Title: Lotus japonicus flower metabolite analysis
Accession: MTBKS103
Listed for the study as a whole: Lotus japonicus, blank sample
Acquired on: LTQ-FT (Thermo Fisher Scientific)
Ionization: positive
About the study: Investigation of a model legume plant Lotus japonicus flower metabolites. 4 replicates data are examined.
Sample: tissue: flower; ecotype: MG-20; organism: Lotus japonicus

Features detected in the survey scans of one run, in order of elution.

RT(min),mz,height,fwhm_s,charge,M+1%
45.01,253.220,2.2e3,7,-,-
45.03,522.256,2.9e3,6,-,-
45.05,596.171,2.4e3,8,-,-
45.05,392.288,1.4e3,9,-,-
45.07,1091.567,1.0e4,11,1,70
45.07,294.259,2.7e3,17,-,-
45.16,285.210,2.6e3,5,-,-
45.25,446.203,1.2e4,10,-,-
45.25,388.255,2.5e3,10,-,-
45.25,392.288,1.8e3,4,-,-
45.27,429.177,8.0e3,11,-,-
45.27,668.278,4.3e3,7,-,-
45.33,1323.633,1.7e4,7,1,62
45.33,1284.580,1.6e4,12,-,-
45.33,224.186,1.1e4,59,-,-
45.33,253.221,3.2e3,5,-,-
45.34,1281.611,7.5e3,3,-,-
45.34,1279.122,1.2e4,11,-,-
45.36,1271.112,1.0e4,10,-,-
45.37,1278.621,1.7e4,10,1,88
45.37,507.152,6.8e3,10,-,-
45.39,1270.108,1.2e4,11,-,-
45.39,1271.614,6.1e3,9,-,-
45.40,256.176,1.2e4,3,-,-
45.40,953.479,1.6e4,10,1,52
45.40,1265.608,5.7e3,3,-,-
45.40,651.278,4.7e3,7,-,-
45.41,1273.587,8.3e3,5,-,-
45.41,1306.656,5.7e3,5,-,-
45.43,577.156,6.4e3,33,-,-
45.49,600.361,1.5e4,8,1,30
45.49,1247.576,9.3e3,8,1,67
45.49,624.290,6.9e3,8,2,87
45.51,583.334,9.9e3,10,-,-
45.51,595.167,4.7e3,20,-,-
45.59,429.176,3.2e3,8,-,-
45.61,446.203,4.7e3,9,-,-
45.64,579.135,3.7e3,7,-,-
45.72,594.313,4.0e3,8,-,-
45.73,388.255,2.1e3,18,-,-
45.73,266.229,1.6e3,8,-,-
45.80,239.149,1.5e3,12,-,-
45.84,624.290,4.1e3,7,2,76
45.84,392.288,2.1e3,4,-,-
45.86,1247.574,7.8e3,10,1,62
45.93,344.228,1.1e4,3,-,-
45.93,285.211,4.9e3,2,-,-
45.93,324.206,4.3e3,4,-,-
46.01,932.322,1.4e4,10,1,48
46.01,266.229,1.6e3,5,-,-
46.02,897.285,8.7e3,8,1,44
46.02,937.276,2.1e3,4,-,-
46.06,628.356,1.8e4,9,1,32
46.06,593.318,9.3e3,9,-,-
46.06,628.335,2.5e3,6,-,-
46.06,324.207,1.5e3,8,-,-
46.10,388.255,4.3e3,8,-,-
46.10,1207.582,4.0e3,7,1,71
46.10,1119.564,2.9e3,8,-,-
46.10,633.311,2.9e3,10,-,-
46.18,285.210,2.0e3,9,-,-
46.20,207.159,7.2e3,8,-,-
46.21,372.260,3.8e3,28,-,-
46.21,1115.533,6.0e3,18,1,59
46.23,341.139,4.1e3,11,-,-
46.23,1273.587,3.9e3,7,-,-
46.23,558.269,2.1e3,4,-,-
46.25,253.220,4.1e3,30,-,-
46.25,392.288,1.9e3,14,-,-
46.29,1268.630,2.3e3,6,-,-
46.30,542.355,1.5e4,11,1,27
46.30,507.318,5.6e3,10,-,-
46.32,547.310,7.8e3,12,1,36
46.34,229.141,1.4e3,5,-,-
46.36,294.259,3.0e3,65,-,-
46.38,402.177,3.5e3,4,-,-
46.41,324.209,6.8e3,4,-,-
46.41,1237.592,3.0e3,7,1,66
46.43,267.236,5.7e3,483,-,-
46.44,680.315,9.8e3,9,1,34
46.46,595.165,1.9e3,3,-,-
46.47,388.253,5.7e3,3,-,-
46.47,365.642,2.1e3,6,-,-
46.49,673.286,5.5e3,10,-,-
46.51,466.266,8.5e3,9,-,-
46.54,300.202,1.8e4,3,-,-
46.54,1262.621,2.7e3,7,-,-
46.55,1245.595,8.9e3,9,1,62
46.55,392.288,1.6e3,4,-,-
46.57,253.220,4.3e3,2,-,-
46.62,522.292,3.0e3,7,-,-
46.64,256.177,1.4e4,3,-,-
46.64,1237.588,3.1e3,9,-,-
46.68,628.356,3.4e3,7,-,-
46.71,322.296,1.9e3,4,-,-
46.73,1128.395,3.3e3,8,-,-
46.79,253.222,4.7e3,6,-,-
46.85,1105.545,2.1e3,4,-,-
46.85,239.149,1.4e3,5,-,-
46.87,229.141,1.2e3,8,-,-
46.88,666.335,5.5e3,9,-,-
46.90,388.255,3.6e3,6,-,-
46.92,322.296,1.6e3,13,-,-
46.94,1245.596,8.8e3,8,1,74
46.94,826.373,3.8e3,7,-,-
46.94,266.229,1.5e3,14,-,-
46.96,713.325,6.1e3,9,1,30
46.96,436.343,1.5e3,5,-,-
46.98,730.352,1.2e4,9,1,31
47.00,372.260,4.2e3,22,-,-
47.04,553.286,3.2e3,7,-,-
47.09,1261.590,4.3e3,9,-,-
47.15,388.256,4.5e3,5,-,-
47.15,261.131,1.2e3,5,-,-
47.17,285.211,1.3e3,9,-,-
47.23,1119.562,4.2e3,7,-,-
47.28,224.186,8.2e3,46,-,-
47.28,542.354,3.9e3,8,-,-
47.30,685.270,4.3e3,8,-,-
47.30,525.328,1.4e4,10,1,29
47.30,680.314,1.4e4,11,1,34
47.34,381.181,4.9e3,5,-,-
47.49,451.291,1.2e4,9,-,-
47.49,473.274,5.7e3,4,-,-
47.49,289.238,3.0e3,7,-,-
47.53,1337.643,9.7e3,11,1,76
47.56,854.441,3.6e3,4,-,-
47.58,344.230,1.0e4,2,-,-
47.60,388.253,5.4e3,7,-,-
47.62,840.331,8.8e3,10,-,-
47.64,886.465,4.8e3,3,-,-
47.68,805.295,4.7e3,7,-,-
47.71,900.408,4.4e3,7,-,-
47.73,294.259,2.9e3,47,-,-
47.82,240.179,1.6e4,3,-,-
47.86,649.288,3.7e3,11,-,-
47.86,906.457,3.2e3,12,-,-
47.91,283.175,2.8e3,3,-,-
47.93,306.263,1.8e3,3,-,-
47.95,272.192,1.1e3,7,-,-
47.97,239.149,1.2e3,4,-,-
48.00,608.257,4.7e3,9,-,-
48.02,805.294,2.2e3,6,-,-
48.02,860.301,1.4e3,5,-,-
48.04,261.133,6.8e3,4,-,-
48.04,840.332,4.2e3,9,1,38
48.06,322.296,1.5e3,13,-,-
48.08,682.329,2.5e3,5,-,-
48.08,1249.625,1.8e3,5,-,-
48.10,388.254,5.3e3,7,-,-
48.10,285.210,4.3e3,2,-,-
48.12,253.220,2.0e3,47,-,-
48.13,306.263,2.9e3,2,-,-
48.16,451.291,8.2e3,9,-,-
48.16,468.317,6.2e3,9,-,-
48.18,265.144,5.2e3,13,-,-
48.19,282.170,3.4e3,11,-,-
48.19,239.149,2.8e3,7,-,-
48.21,295.267,1.4e4,275,-,-
48.29,266.229,1.5e3,21,-,-
48.32,256.174,1.3e4,3,-,-
48.34,285.210,1.5e3,4,-,-
48.34,322.296,1.4e3,16,-,-
48.36,628.355,1.4e3,7,-,-
48.36,249.202,1.3e3,7,-,-
48.44,622.345,2.6e3,6,-,-
48.47,727.377,5.8e3,8,-,-
48.47,932.321,3.7e3,9,-,-
48.47,760.362,2.9e3,9,-,-
48.47,577.156,2.8e3,5,-,-
48.50,744.404,9.2e3,9,1,36
48.50,433.114,6.6e3,13,1,41
48.53,324.206,5.7e3,5,-,-
48.53,682.330,4.7e3,10,-,-
48.53,419.098,2.7e3,9,-,-
48.55,436.124,6.7e3,13,-,-
48.59,283.176,2.4e3,8,-,-
48.61,256.176,1.3e4,3,-,-
48.61,437.126,2.8e3,6,-,-
48.65,266.229,1.3e3,6,-,-
48.65,249.202,1.2e3,9,-,-
48.70,328.234,1.4e4,8,-,-
48.70,649.288,4.1e3,9,-,-
48.74,332.280,2.8e3,8,-,-
48.74,650.291,1.0e3,4,-,-
48.76,392.288,1.8e3,12,-,-
48.81,207.159,7.2e3,19,-,-
48.81,285.210,2.0e3,14,-,-
48.83,300.201,1.7e4,3,-,-
48.85,752.307,1.9e3,12,-,-
48.87,757.289,4.7e3,7,-,-
48.87,752.336,1.4e4,14,1,37
48.87,283.175,1.1e3,8,-,-
48.89,735.310,4.1e3,13,-,-
48.89,266.229,1.4e3,8,-,-
48.91,388.255,3.7e3,9,-,-
48.91,577.157,4.1e3,17,-,-
48.93,502.265,4.0e3,22,-,-
48.97,317.066,4.2e3,13,-,-
48.99,240.180,1.6e4,4,-,-
